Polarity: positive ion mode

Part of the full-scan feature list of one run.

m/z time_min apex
139.988 13.02 7.6e1
243.882 13.04 1.2e2
638.270 13.04 4.9e1
705.274 13.04 4.2e1
867.399 13.04 3.9e1
672.269 13.04 3.5e1
673.276 13.05 9.3e1
753.324 13.05 4.7e1
707.294 13.05 4.2e1
177.054 13.06 7.7e1
760.475 13.06 7.4e1
417.183 13.06 6.0e1
409.191 13.06 4.7e1
777.462 13.06 4.5e1
769.333 13.06 3.8e1
377.151 13.06 5.2e1
546.389 13.06 4.8e1
821.439 13.06 3.7e1
735.321 13.06 3.5e1
640.287 13.07 1.2e2
186.980 13.07 6.2e1
739.428 13.07 5.0e1
518.356 13.07 3.8e1
595.390 13.08 1.1e2
621.283 13.08 6.3e1
630.429 13.08 5.8e1
638.280 13.08 4.6e1
674.284 13.08 4.5e1
463.298 13.08 4.4e1
435.268 13.08 4.1e1
690.272 13.08 3.6e1
369.144 13.08 3.4e1
425.190 13.09 1.1e2
631.411 13.09 5.8e1
851.408 13.09 5.7e1
689.391 13.09 5.0e1
856.535 13.10 8.1e1
658.295 13.10 6.2e1
816.453 13.10 6.0e1
634.437 13.10 5.3e1
